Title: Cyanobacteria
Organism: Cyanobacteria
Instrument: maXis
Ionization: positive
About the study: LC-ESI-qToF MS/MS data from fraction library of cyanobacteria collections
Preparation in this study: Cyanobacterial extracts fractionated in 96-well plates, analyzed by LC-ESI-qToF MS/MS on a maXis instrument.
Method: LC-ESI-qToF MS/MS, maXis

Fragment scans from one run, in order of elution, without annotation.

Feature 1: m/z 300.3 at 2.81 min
83.6(29) / 140.1(135)
141.1(32) / 144.3(36)
163.0(70) / 179.1(30)
188.6(30) / 198.0(39)
209.2(52) / 223.2(32)
224.9(30) / 257.1(30)
258.3(34) / 262.1(33)
263.7(49) / 264.2(31)
273.1(34) / 300.3(999)

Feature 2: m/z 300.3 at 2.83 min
73.1(43) / 97.5(44)
114.3(46) / 140.1(97)
163.0(62) / 179.6(48)
223.9(119) / 235.1(47)
249.1(45) / 257.2(86)
263.7(100) / 264.2(45)
274.5(45) / 275.2(63)
279.1(54) / 298.0(44)
298.3(102) / 300.3(999)

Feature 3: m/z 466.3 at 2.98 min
152.1(88) / 158.1(107)
199.1(181) / 209.1(110)
211.1(82) / 239.2(79)
263.2(104) / 295.2(91)
303.2(85) / 319.2(135)
337.3(270) / 338.3(91)
412.3(999) / 413.3(211)
430.3(539) / 431.3(271)
448.3(139) / 466.3(100)

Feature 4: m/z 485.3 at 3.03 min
212.9(250) / 213.2(262)
227.1(268) / 256.9(297)
279.0(244) / 293.2(315)
295.2(274) / 309.2(285)
337.2(399) / 353.1(274)
401.4(303) / 410.5(262)
412.3(500) / 413.3(999)
431.3(357) / 466.3(303)
470.3(803) / 483.3(309)

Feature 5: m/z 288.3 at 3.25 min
61.5(44) / 112.1(40)
140.1(40) / 157.1(40)
159.1(53) / 173.1(41)
195.0(45) / 244.5(41)
262.0(50) / 268.3(39)
269.6(44) / 271.6(39)
282.2(40) / 286.2(44)
286.3(103) / 288.2(61)
288.2(42) / 288.3(999)

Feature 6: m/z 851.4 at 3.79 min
108.0(44) / 256.4(58)
387.9(47) / 415.7(69)
435.1(60) / 436.9(57)
437.2(999) / 438.2(315)
438.3(56) / 440.2(137)
454.3(54) / 500.2(49)
503.8(54) / 582.1(52)
638.7(49) / 741.4(52)
762.3(60) / 775.0(48)

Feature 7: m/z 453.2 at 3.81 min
79.5(38) / 211.1(31)
225.0(35) / 236.0(35)
236.1(38) / 241.9(36)
276.9(44) / 288.5(37)
301.1(45) / 373.9(37)
374.9(39) / 379.5(30)
385.9(44) / 402.9(32)
449.3(36) / 453.2(999)
453.2(80) / 453.3(31)

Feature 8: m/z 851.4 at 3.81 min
138.6(61) / 242.9(60)
435.2(63) / 436.5(64)
437.2(999) / 438.2(391)
439.2(184) / 439.6(63)
440.8(69) / 462.6(97)
565.1(63) / 565.3(57)
704.8(66) / 720.0(81)
726.7(58) / 781.8(67)
808.7(61) / 811.1(69)

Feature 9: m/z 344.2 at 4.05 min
113.1(61) / 135.1(137)
142.1(62) / 162.2(62)
192.1(72) / 219.6(63)
244.9(73) / 248.0(63)
267.1(84) / 272.2(173)
276.5(68) / 286.1(75)
300.5(87) / 308.2(509)
309.2(119) / 310.2(212)
311.1(63) / 344.2(999)

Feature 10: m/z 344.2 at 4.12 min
48.7(40) / 148.1(50)
152.7(50) / 162.1(40)
232.4(47) / 253.1(43)
267.1(43) / 272.2(46)
273.2(79) / 304.2(43)
307.4(41) / 308.2(359)
309.2(187) / 310.2(95)
311.2(85) / 313.7(46)
325.2(46) / 344.2(999)

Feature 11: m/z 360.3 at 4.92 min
55.3(78) / 138.9(60)
140.1(62) / 159.0(68)
192.4(63) / 222.6(67)
227.0(137) / 253.7(66)
275.9(63) / 279.9(64)
281.2(62) / 289.9(64)
291.2(67) / 295.4(63)
316.0(82) / 321.6(72)
329.8(78) / 360.2(999)

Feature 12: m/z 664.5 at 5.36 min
227.0(796) / 267.2(745)
323.2(660) / 329.1(643)
339.1(711) / 359.3(677)
425.1(660) / 462.9(610)
528.9(593) / 558.1(593)
577.3(931) / 586.3(593)
586.8(728) / 594.9(999)
598.8(779) / 622.8(999)
641.0(762) / 664.5(423)

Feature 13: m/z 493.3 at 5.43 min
155.1(40) / 218.9(45)
220.9(36) / 235.1(36)
288.9(188) / 289.1(49)
303.2(36) / 377.8(42)
383.2(64) / 400.0(37)
406.9(38) / 407.3(43)
419.2(58) / 442.2(53)
443.2(45) / 444.2(36)
486.6(35) / 493.3(999)

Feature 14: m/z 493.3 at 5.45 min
226.9(45) / 255.1(39)
281.1(37) / 282.9(42)
284.1(39) / 288.9(71)
296.1(40) / 322.9(38)
324.2(37) / 351.5(47)
383.2(37) / 419.2(58)
438.1(47) / 442.2(76)
443.2(39) / 448.6(39)
493.3(999) / 493.4(37)

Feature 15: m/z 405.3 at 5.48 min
145.9(84) / 179.1(81)
288.8(92) / 342.5(92)
356.1(81) / 356.2(270)
357.2(202) / 358.2(116)
362.0(98) / 364.1(82)
372.2(110) / 374.2(234)
374.7(87) / 381.2(87)
388.2(165) / 403.1(129)
405.1(134) / 405.3(999)

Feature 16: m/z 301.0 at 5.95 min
77.1(71) / 123.1(73)
132.1(76) / 165.0(69)
165.9(94) / 166.0(648)
166.0(74) / 167.0(82)
168.0(79) / 184.0(69)
185.0(73) / 203.1(76)
209.0(77) / 249.6(74)
257.6(77) / 265.1(73)
301.0(999) / 301.1(79)

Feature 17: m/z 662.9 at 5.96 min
197.8(27) / 225.9(26)
228.9(35) / 229.9(26)
230.9(51) / 233.2(28)
266.4(32) / 329.2(26)
362.9(999) / 363.9(233)
364.9(529) / 365.9(98)
366.9(38) / 380.9(279)
381.9(50) / 382.9(112)
506.8(26) / 662.9(348)

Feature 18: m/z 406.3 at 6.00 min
133.0(133) / 196.9(136)
228.9(463) / 230.9(136)
231.9(129) / 246.9(321)
248.9(129) / 342.2(155)
356.2(112) / 362.9(999)
363.9(205) / 364.9(697)
365.9(247) / 374.2(348)
376.2(177) / 380.9(129)
382.9(230) / 384.9(135)

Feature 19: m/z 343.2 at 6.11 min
60.5(52) / 88.4(63)
95.1(51) / 143.3(55)
148.2(59) / 153.6(53)
169.0(49) / 183.6(53)
187.0(50) / 201.0(51)
225.3(71) / 248.9(50)
284.9(56) / 301.1(476)
302.1(92) / 341.3(55)
343.1(999) / 343.2(79)

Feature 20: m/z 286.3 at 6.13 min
84.9(68) / 90.1(92)
104.0(65) / 135.0(77)
157.1(68) / 169.1(67)
191.1(77) / 216.1(67)
218.1(68) / 220.9(92)
228.1(67) / 244.1(82)
245.9(68) / 276.2(76)
284.1(68) / 284.3(144)
286.3(136) / 286.3(999)

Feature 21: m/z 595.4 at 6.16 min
133.1(64) / 216.9(68)
226.9(54) / 301.1(293)
317.1(999) / 317.2(51)
318.1(252) / 319.1(160)
319.2(66) / 320.2(50)
321.2(50) / 392.2(55)
421.0(51) / 455.1(57)
457.0(53) / 554.2(58)
560.4(57) / 595.4(655)

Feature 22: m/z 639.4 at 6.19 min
199.1(45) / 215.1(46)
235.1(44) / 261.0(64)
283.0(48) / 301.1(48)
301.2(57) / 350.6(53)
361.2(64) / 362.9(46)
381.1(103) / 398.1(44)
502.7(59) / 553.3(54)
574.1(49) / 592.5(44)
602.5(48) / 639.4(999)

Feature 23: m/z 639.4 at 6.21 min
114.9(36) / 169.1(38)
227.1(56) / 253.1(43)
261.0(51) / 262.0(55)
277.2(35) / 301.1(48)
302.1(52) / 361.2(38)
363.1(39) / 365.1(45)
514.4(40) / 534.1(39)
553.3(40) / 621.0(39)
639.4(999) / 639.6(52)

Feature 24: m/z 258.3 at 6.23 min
92.6(43) / 95.1(43)
124.2(41) / 134.5(42)
137.1(41) / 145.1(43)
179.6(47) / 181.1(44)
189.2(64) / 192.0(42)
196.1(48) / 207.2(46)
214.9(40) / 223.1(39)
236.6(42) / 256.3(60)
256.3(118) / 258.3(999)

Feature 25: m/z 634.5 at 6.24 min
114.3(287) / 163.1(287)
226.9(366) / 270.9(287)
277.1(398) / 301.1(999)
301.2(731) / 303.1(268)
315.2(268) / 355.1(379)
357.2(313) / 436.2(281)
498.9(385) / 537.9(320)
569.1(300) / 571.4(333)
617.4(438) / 634.5(522)

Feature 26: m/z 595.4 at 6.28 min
52.9(11) / 301.1(54)
302.1(14) / 315.2(14)
317.1(107) / 317.2(16)
318.1(29) / 319.1(9)
319.2(19) / 319.2(32)
320.2(11) / 368.9(10)
496.0(9) / 591.9(10)
595.1(11) / 595.2(9)
595.4(999) / 595.5(23)

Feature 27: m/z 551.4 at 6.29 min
60.2(37) / 192.9(37)
193.0(45) / 215.1(45)
215.9(50) / 217.3(37)
238.1(44) / 273.1(37)
277.2(44) / 301.1(74)
324.5(37) / 331.2(38)
339.3(57) / 425.2(41)
429.8(45) / 451.8(37)
459.0(52) / 551.4(999)

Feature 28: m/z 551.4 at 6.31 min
112.0(22) / 156.1(19)
215.1(22) / 229.1(21)
230.1(32) / 235.1(19)
277.2(40) / 296.5(19)
301.1(63) / 325.2(23)
349.7(22) / 350.9(20)
405.7(24) / 418.9(24)
471.1(20) / 548.4(21)
551.2(20) / 551.4(999)

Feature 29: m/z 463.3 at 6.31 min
162.0(90) / 188.1(84)
223.1(73) / 263.1(79)
281.1(75) / 302.1(73)
338.2(86) / 354.0(86)
356.1(107) / 362.9(69)
377.2(71) / 377.2(100)
402.8(73) / 410.2(73)
438.9(82) / 440.2(92)
461.3(121) / 463.3(999)

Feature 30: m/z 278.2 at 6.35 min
84.1(77) / 86.9(81)
110.0(76) / 121.0(98)
128.6(94) / 129.0(98)
141.4(84) / 149.0(999)
150.0(249) / 192.9(81)
201.1(79) / 208.1(76)
222.1(79) / 223.1(74)
227.1(93) / 227.6(103)
236.1(91) / 278.2(161)
